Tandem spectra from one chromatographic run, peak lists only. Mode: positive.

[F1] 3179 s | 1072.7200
strong (>30%): 584.6395 585.6549 586.6210 910.7664
medium (5-30%): 566.6547 567.6691 568.5726 746.7555 747.7426 748.7548 908.8323 909.8892 1054.2120 1054.8699

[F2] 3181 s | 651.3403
strong (>30%): 295.2601 322.0102 634.2505
medium (5-30%): 277.3285 632.5264
weak (<5%): 151.1343 181.2094 184.0362 590.6012 591.6843 593.5123 594.4300 595.4921 615.8533

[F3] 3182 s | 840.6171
strong (>30%): 146.9812 184.0726 550.4891 572.4713 696.4617 755.5366
medium (5-30%): 227.1989 549.4891 571.4670 657.3826 695.4565
weak (<5%): 147.9848 207.9986 732.5315

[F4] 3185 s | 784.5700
strong (>30%): 184.0406
medium (5-30%): 185.0433 186.0646 207.9815 577.6088 599.6201 686.6958 697.5533
weak (<5%): 724.5870 725.5874 766.7557

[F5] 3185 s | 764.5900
strong (>30%): 184.0727 623.5002
medium (5-30%): 339.2881 476.3126
weak (<5%): 95.0854 121.1008 135.1163 164.0079 185.0768 265.2508 478.3263 504.3421 579.5235 666.4561

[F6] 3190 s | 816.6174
strong (>30%): 631.6497
medium (5-30%): 184.0515 629.6511 630.7030 633.0340 729.7239 756.7217 757.6276 758.6536 773.7057 798.7234 799.6696
weak (<5%): 731.6360 772.5322

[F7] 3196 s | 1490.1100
strong (>30%): 732.6382 758.6791
medium (5-30%): 746.7782 772.6688 915.7548 941.8760 1431.3337
weak (<5%): 733.6952 756.7771 757.8432 759.4302 817.7974 843.7736 1430.6390

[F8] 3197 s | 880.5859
strong (>30%): 305.9315 820.6517 822.9017 862.8944 863.7930
medium (5-30%): 476.4714 504.4102 598.4550 626.4943 778.6624 793.9065 803.6644 830.5127 862.0208

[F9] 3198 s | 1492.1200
strong (>30%): 732.6678 733.6716 758.7092 759.6906
medium (5-30%): 734.6694 746.6874 747.7877 760.6849 772.7152 773.7162 916.7675 942.7792 1432.2721
weak (<5%): 941.7968

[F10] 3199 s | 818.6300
strong (>30%): 142.1220 184.0727
medium (5-30%): 103.8620 106.9054 154.8053 185.0754 255.0052 295.2961 336.3834 459.1949 481.7847 564.3540 573.6182 701.1729

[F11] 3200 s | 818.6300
strong (>30%): 633.6379 635.5607 677.6288 733.6106 759.6963 800.7181 801.6644
medium (5-30%): 184.0519 518.3968 564.3152 747.7443 758.6353 760.6439 780.6830

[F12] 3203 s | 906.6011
strong (>30%): 183.9956 286.9985 355.1208 429.3135 582.6060 646.6773 688.5160 734.6561 827.7556 846.6384 864.6936 871.8058 888.4954 889.9875

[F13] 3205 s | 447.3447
strong (>30%): 141.1253 289.1242 307.2472 431.1532
medium (5-30%): 85.0791 99.0883 148.9661
weak (<5%): 167.1058 286.8161 343.1410 429.4166 430.2904

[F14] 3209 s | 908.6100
strong (>30%): 732.7102 890.8965 891.7272 900.2444
medium (5-30%): 257.3233 579.8616 593.7021 649.6636 691.6089 754.8728 850.8021 873.8134 884.8795 890.2544

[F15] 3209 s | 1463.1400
strong (>30%): 705.7244 732.6730 758.7134 941.7833
medium (5-30%): 704.8447 759.6781 772.7456
weak (<5%): 730.8660 733.7716 746.7443 888.9609 915.9387 942.7504 1404.3600

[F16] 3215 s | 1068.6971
strong (>30%): 564.6532 1050.8553
medium (5-30%): 582.7234 888.8225 906.7162
weak (<5%): 264.2088 546.4884 692.3851 726.7932 780.7339 810.7485 1033.9618 1049.4460 1051.8243

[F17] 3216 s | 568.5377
strong (>30%): 340.3556 341.3585
medium (5-30%): 116.1005 166.1930 175.1632 175.9333 220.2530 264.2637 297.2942 316.0059 434.5067 464.6975 472.8163 550.5471

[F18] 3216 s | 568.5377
strong (>30%): 340.3898 510.6070 549.8350 550.5948 551.5266
medium (5-30%): 184.0264 492.6012 507.4327 508.7711 509.9411 511.4572 512.3453 533.5600 552.5304

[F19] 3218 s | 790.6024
strong (>30%): 605.5875 732.7085
medium (5-30%): 603.6776 604.5941
weak (<5%): 184.0972 606.3883 649.6725 772.7552 773.7665

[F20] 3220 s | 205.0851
strong (>30%): 146.0540 149.0437 164.0520 187.2191 188.2050
medium (5-30%): 81.0835 95.0353 100.1126 121.1556 135.1446 145.0840 148.1960 163.1626 189.0648

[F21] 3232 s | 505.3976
strong (>30%): 487.5603
medium (5-30%): 417.1452 445.4632 446.3293 447.3585 449.5002 469.5113 473.4241 488.4970 497.0647
weak (<5%): 123.1084 193.2169 470.3999 477.3085

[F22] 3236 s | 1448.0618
strong (>30%): 758.7206
medium (5-30%): 398.1539 690.7806 716.7280 732.7025 733.7333 734.6880 736.7814 742.7294 756.6346 780.6412 873.6486 1192.1453 1429.9921

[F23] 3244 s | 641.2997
strong (>30%): 267.2650 624.3698
medium (5-30%): 340.0534 623.5458
weak (<5%): 249.2904 622.1748

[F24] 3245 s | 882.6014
strong (>30%): 600.3966 602.4645 806.8511 822.6666 824.5375 846.6107 865.0337 865.8457
medium (5-30%): 308.0820 478.4059 502.4159 603.9627 781.7329 863.4967

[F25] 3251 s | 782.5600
strong (>30%): 184.0385 722.5948 723.5564
medium (5-30%): 598.5803 599.5936 721.6116
weak (<5%): 496.4386 526.4756 597.5302 724.2573

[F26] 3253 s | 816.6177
strong (>30%): 631.6637 758.7405
medium (5-30%): 184.0599 629.6807 630.8267 757.4553 798.6592
weak (<5%): 243.0981 525.3555 603.9856 632.5041 719.7145 781.8617 799.7102

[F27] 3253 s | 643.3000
strong (>30%): 267.3153 626.2343
medium (5-30%): 342.0868 624.6337
weak (<5%): 340.0913 341.0370 627.1799

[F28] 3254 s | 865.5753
strong (>30%): 605.7095 680.6919 733.8663 734.7462 780.6851 847.7787
medium (5-30%): 583.4636 720.6960 766.8940 781.9664 789.5045 806.6364 830.6708 848.6523

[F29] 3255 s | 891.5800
strong (>30%): 760.6726
medium (5-30%): 629.6576 630.7197 631.7677 758.8104 759.7632 761.5244 815.8253 873.9100
weak (<5%): 777.7697 783.7357 806.6165 833.7965 874.6667

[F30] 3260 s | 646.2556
strong (>30%): 364.3792 627.6907 628.7426 629.5132 637.6347
medium (5-30%): 308.2508 571.4929 585.7458 587.7209 588.7756 589.6699 590.7832 610.7305 611.5980

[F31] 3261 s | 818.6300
strong (>30%): 184.0029 633.7114 759.5974 800.7783
medium (5-30%): 184.9754 606.6499 631.6812 632.6074 635.6952 718.7769 733.8458 758.8390 760.7473 801.7355

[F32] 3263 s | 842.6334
strong (>30%): 657.6428
medium (5-30%): 184.1060 656.0508 656.7982 783.7400 784.7827 824.6964
weak (<5%): 482.4735 531.2387 629.6641 645.6543 701.1281 744.7405 782.6379

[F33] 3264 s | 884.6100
strong (>30%): 506.4599 602.4088 629.8109 690.6333 717.1426 797.6715 807.7904 816.0402 824.7073 826.8633 865.8917 866.8086 867.9081
medium (5-30%): 760.5779

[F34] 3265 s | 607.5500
strong (>30%): 265.2430 266.2433 267.2453 268.2411
medium (5-30%): 135.0527 247.2125 248.2136 249.2149 321.3700 322.3221 532.6000 533.5698 551.5093 589.6674

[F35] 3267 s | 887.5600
strong (>30%): 282.9898 605.6456 627.6444
medium (5-30%): 645.6919
weak (<5%): 265.0679 443.4156 603.4719 606.4191 623.4973 869.7299

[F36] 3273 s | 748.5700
strong (>30%): 184.0614
medium (5-30%): 185.0491 186.0221 390.2922 624.6047
weak (<5%): 359.3196 388.3281 623.6321 730.7574

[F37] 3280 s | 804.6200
strong (>30%): 745.6036
medium (5-30%): 183.9815 619.7569 621.6228 746.7078 761.3911 786.6665
weak (<5%): 505.5645 605.6863 618.9665 663.3229 664.0490 717.5922 787.6593

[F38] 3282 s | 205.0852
strong (>30%): 135.1440 149.0257 163.0792 164.0552
medium (5-30%): 104.0164 104.8863 121.0316 131.0175 148.1839 188.1491
weak (<5%): 123.1421 195.0531

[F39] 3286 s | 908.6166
strong (>30%): 286.9865 355.1237 502.4067 628.3337 768.7474 823.7113 848.5027 849.7493 863.0134 872.7781 890.2899 891.4102
medium (5-30%): 652.1456 806.8956

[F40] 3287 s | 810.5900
strong (>30%): 184.0697
medium (5-30%): 185.0469 186.0804 207.9741 603.6426 625.6265 712.6836 723.5948 751.5542 793.6597
weak (<5%): 546.5228 627.6652 752.6794 792.7317

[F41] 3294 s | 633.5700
strong (>30%): 291.2596 292.2879 347.3435 348.3418 349.3669 559.6228
medium (5-30%): 191.2231 267.2743 268.2787 273.3221 274.2769 293.3676 558.6328 577.6717

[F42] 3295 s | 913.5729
strong (>30%): 283.0038 631.6490 653.6359
medium (5-30%): 671.6575
weak (<5%): 264.9558 443.3182 623.3956 629.3596 632.5284 652.7400 654.5653 895.8108

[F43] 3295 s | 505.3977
strong (>30%): 487.4759
medium (5-30%): 239.2240 281.1413 283.1006 404.4989 417.1069 445.4671 446.5410 447.5111 449.4748 461.4436 469.5666 488.5476 496.9275

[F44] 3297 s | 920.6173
strong (>30%): 862.8556 864.6766 885.7356 902.2844 902.9490 903.9056
medium (5-30%): 287.0423 562.6835 639.5570 752.8561 797.8042 857.6539 860.8370 914.4575

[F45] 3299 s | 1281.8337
strong (>30%): 989.2181 990.9968
medium (5-30%): 508.8652 641.7081 827.8019 979.5265 989.9819 1099.1696 1190.1510 1206.4482 1222.0664 1224.0945 1263.9987 1265.1331

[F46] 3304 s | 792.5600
strong (>30%): 607.6332
medium (5-30%): 605.6777 606.6646 651.5956
weak (<5%): 184.0611 608.2371 733.5955 774.6915

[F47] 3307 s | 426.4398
strong (>30%): 408.4140 409.3517
medium (5-30%): 128.0609 259.2187 338.2822 354.4146 366.4126 368.4129 370.2486 396.4875
weak (<5%): 297.2621 328.6550 391.3102 417.9026

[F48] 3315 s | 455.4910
strong (>30%): 395.4768 437.4318
medium (5-30%): 218.1399 396.3876 397.4622 399.4813 402.6767 438.5258
weak (<5%): 213.1660 334.6530 343.4249 381.4406 425.7840 439.2560

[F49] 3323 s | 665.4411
strong (>30%): 609.5166 630.6414 646.7410 647.6629 648.6075
medium (5-30%): 184.1052 524.6521 591.7023 603.4149 605.4622 607.2781 607.9561 608.6302 629.7708

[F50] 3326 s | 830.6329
strong (>30%): 645.6741 771.6099
medium (5-30%): 183.9756 224.0105 226.0436 643.8550 644.9160 647.5559 743.6007 770.7388 772.6710 786.8857 812.7926 813.7825

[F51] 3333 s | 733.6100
strong (>30%): 184.0542
medium (5-30%): 185.0248 714.6809 715.6968
weak (<5%): 186.0829

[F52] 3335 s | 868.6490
strong (>30%): 683.7457 810.7579 850.8328 851.7238
medium (5-30%): 584.3083 586.3955 682.9271 737.8268 751.0535 781.5044 786.8215 809.6880 825.8088 850.0822

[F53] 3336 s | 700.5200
strong (>30%): 364.3046 365.2881 366.2818 682.6070
medium (5-30%): 335.2876 336.2727 337.2744 390.3372 391.3129 559.5994
weak (<5%): 367.1247 392.3360 681.7576 683.6129

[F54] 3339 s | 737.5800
strong (>30%): 184.0728 185.0765
medium (5-30%): 186.0772
weak (<5%): 124.9995 187.0806

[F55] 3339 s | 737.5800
strong (>30%): 184.0722 185.0429 186.0413
weak (<5%): 187.0456 480.5544 497.4961 498.4784 499.3755 678.6888 694.6401

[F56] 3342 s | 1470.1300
strong (>30%): 734.7839 735.6930
medium (5-30%): 736.6371 748.7174 749.7245 918.8021
weak (<5%): 737.5005 750.7418 819.7719 820.8066 917.7577 919.7875 1410.1940 1411.2461

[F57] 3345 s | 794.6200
strong (>30%): 146.9814 184.0728
medium (5-30%): 185.0767 589.5170 611.4991 735.4922
weak (<5%): 95.0853 124.9994 186.0769 653.5317 794.6136

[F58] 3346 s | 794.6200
strong (>30%): 735.6045
medium (5-30%): 183.9875 609.6273 611.6299 653.6207
weak (<5%): 184.9927 607.6307 608.8113 636.6158 652.6196 696.6560 734.7535 736.4590 776.6276

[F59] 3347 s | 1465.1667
strong (>30%): 731.7133 734.6284 917.6915
medium (5-30%): 748.6740
weak (<5%): 674.6335 675.5718 713.7819 730.7275 732.6671 735.3507 745.7875 837.8735 918.6355 1406.3293

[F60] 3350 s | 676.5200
strong (>30%): 311.2569 312.2603 313.2631
medium (5-30%): 266.2837 267.2870 364.2589 365.2631 366.2658
weak (<5%): 95.0852 97.1008 121.1006 135.1164 184.0724 286.2451

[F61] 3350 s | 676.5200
strong (>30%): 364.3181 365.3192 366.3056
medium (5-30%): 311.2818 312.3068 313.3187 535.5937 658.6213
weak (<5%): 336.2350 337.2872 391.3484 392.3135 657.7228 659.5037

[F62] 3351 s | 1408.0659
strong (>30%): 734.6978
medium (5-30%): 612.7126 821.6450 1097.0389 1117.0079 1117.8737 1127.9357 1246.0835 1267.0857 1313.3287 1348.0294 1349.0898 1389.9977 1391.1733

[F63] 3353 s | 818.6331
strong (>30%): 633.6792
medium (5-30%): 631.7297 632.7169 760.7288
weak (<5%): 184.0711 635.6013 677.7114 731.7809 758.7216 759.7449 761.5724 775.5995 800.8323 801.5015

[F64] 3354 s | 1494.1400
strong (>30%): 734.6947 760.6955
medium (5-30%): 748.7076 774.7031 917.8462 943.7964 1435.2185
weak (<5%): 732.7746 734.0919 735.5533 761.6353 819.8135 845.9159

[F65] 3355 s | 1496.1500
strong (>30%): 734.6916 735.6810 760.7072 761.6674
medium (5-30%): 736.6726 748.6997 749.7106 762.6483 774.6802 775.7064 917.7317 918.8022 944.7627 1436.2537

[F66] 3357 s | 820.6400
strong (>30%): 146.9812 184.0725 637.5134
medium (5-30%): 106.9075 185.0762 265.2695 305.3089 373.3326 383.0221 615.5351 645.8953
weak (<5%): 158.8749 230.1657

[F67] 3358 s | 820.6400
strong (>30%): 637.6665 761.6185
medium (5-30%): 635.6971 735.7008 762.6368 782.7177 802.9526
weak (<5%): 183.9879 615.5617 633.7719 679.8733 715.9235 760.7129 802.2915

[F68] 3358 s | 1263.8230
strong (>30%): 972.9823 1246.0549
medium (5-30%): 430.2313 507.5922 558.6083 610.2629 683.9793 731.6171 810.0657 906.6923 971.0474 1143.7410 1219.4286 1230.1110

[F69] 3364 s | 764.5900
strong (>30%): 184.0727 185.0764 186.0771
medium (5-30%): 187.0805
weak (<5%): 120.9655 124.9994 127.0036 164.0076 188.0813 601.5192 623.4980

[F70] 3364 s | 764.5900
strong (>30%): 184.0427 185.0323 186.0356
medium (5-30%): 187.0638 623.5842 705.6000 721.5430
weak (<5%): 641.6896

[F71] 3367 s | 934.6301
strong (>30%): 760.7085 761.6484 874.6937 875.8939 876.7084 916.8621 917.7596
medium (5-30%): 283.3180 749.7306 790.6869 818.8423 873.8074 891.2939 899.8096

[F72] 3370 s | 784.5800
strong (>30%): 184.0946 724.6378 725.5812
medium (5-30%): 600.6521 601.6433 723.7072
weak (<5%): 599.6353 726.3036

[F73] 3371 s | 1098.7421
strong (>30%): 612.6613 936.8293
medium (5-30%): 594.7744 774.6550
weak (<5%): 576.6911 613.4972 935.9675 1080.9523

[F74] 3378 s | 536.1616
strong (>30%): 149.0445 281.0503 299.0608 415.0354
medium (5-30%): 167.0550 221.0839 223.0630 239.0945 341.0168 344.9756 359.0275
weak (<5%): 225.0424 326.9644 503.1062

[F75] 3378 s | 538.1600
strong (>30%): 149.0444 167.0549 281.0502 283.0474 299.0606 300.0614 301.0579 346.9731 417.0332
medium (5-30%): 151.0411 282.0505 344.9749 361.0248 416.0355

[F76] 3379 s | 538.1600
strong (>30%): 505.1779 521.1606
medium (5-30%): 281.0497 282.0442 283.0328 504.1988 520.1955
weak (<5%): 521.8621

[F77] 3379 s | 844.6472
strong (>30%): 659.7908 786.7297
medium (5-30%): 184.0469 658.7184 784.7256 826.8087
weak (<5%): 562.4167 647.2429 657.7108 660.8521 661.8119 757.4318 785.6272 804.8870

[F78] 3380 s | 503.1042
strong (>30%): 149.0444 167.0549 281.0503 299.0608 344.9753 415.0350
medium (5-30%): 221.0837 239.0942 341.0163 359.0272
weak (<5%): 225.0419 283.0299 326.9646 399.0040

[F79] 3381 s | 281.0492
strong (>30%): 153.1116 180.2301 181.2144 205.0019 206.2096 207.1375 224.2745 263.3079
medium (5-30%): 140.1118 148.9919 150.9967 168.1578 223.0696 238.1927

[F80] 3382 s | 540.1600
strong (>30%): 149.0444 151.0411 283.0473 299.0604 301.0578 302.0583 303.0550 346.9731 348.9709
medium (5-30%): 167.0549 169.0514 285.0458 300.0610 347.9727

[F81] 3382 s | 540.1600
strong (>30%): 507.2035 523.1946
medium (5-30%): 283.0947 285.0844 506.2618 522.1653
weak (<5%): 281.0979 282.0867 284.0949 523.8627

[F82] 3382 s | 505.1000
strong (>30%): 149.0444 167.0548 299.0605 301.0580 346.9729 417.0331
medium (5-30%): 151.0410 221.0835 281.0499 282.0499 283.0474 300.0611 344.9745 361.0245

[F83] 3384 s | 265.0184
strong (>30%): 223.1669 247.2471
medium (5-30%): 121.1288 132.0812 138.1710 150.0144 152.9366 193.2238 195.2371 206.1213 207.1728 208.2072 209.1472 250.0860

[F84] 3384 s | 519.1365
strong (>30%): 149.0443 281.0499 299.0605 344.9751
medium (5-30%): 167.0547 221.0838 223.0631 341.0163 359.0272 415.0327
weak (<5%): 106.9060 225.0410 239.0956 265.0160

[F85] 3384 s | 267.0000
strong (>30%): 97.8571 108.9622 113.1248 164.9116 166.0386 188.9340 199.0400 210.1838 251.7890 256.9586 257.0277 265.0140

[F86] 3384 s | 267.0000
strong (>30%): 167.0778 170.2000 180.1780 207.1494 211.1593 249.2350 250.3041
medium (5-30%): 123.8751 139.1621 141.1093 152.1697 169.1701 235.1739 240.9387

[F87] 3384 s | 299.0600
strong (>30%): 106.9065 263.3233

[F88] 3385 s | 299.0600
strong (>30%): 197.1900 226.2450 228.2570 241.9242 255.2386 256.9901 282.2674
medium (5-30%): 208.1964 211.2131 251.1875 283.1819

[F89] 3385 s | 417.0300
strong (>30%): 345.9755 346.9727
medium (5-30%): 328.9603 344.9750 347.9736 401.0041 417.0329
weak (<5%): 91.0571 248.8916 250.9938 267.0153 327.9692 330.1281 415.0168

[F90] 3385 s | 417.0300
strong (>30%): 327.0648 327.9918 329.0397
medium (5-30%): 330.1049 347.0678 400.1129 401.1895 408.4228
weak (<5%): 184.1276 295.6962 343.2074 359.2826 372.4563 399.4413

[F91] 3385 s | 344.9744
strong (>30%): 151.1791 196.9244 245.2930 261.3265 284.3492 327.1127 328.2220
medium (5-30%): 119.0551 121.0716 135.1701 232.1972 271.0927 317.2483 329.2114

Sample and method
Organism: Homo sapiens
Acquired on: LTQ Orbitrap Velos
Time: 12 h
Treatment: mock infection
Material: primary human airway epithelial cells
Extract: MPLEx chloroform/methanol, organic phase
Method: lipidomics, positive mode, LTQ Orbitrap Velos, HSS T3 column
Study: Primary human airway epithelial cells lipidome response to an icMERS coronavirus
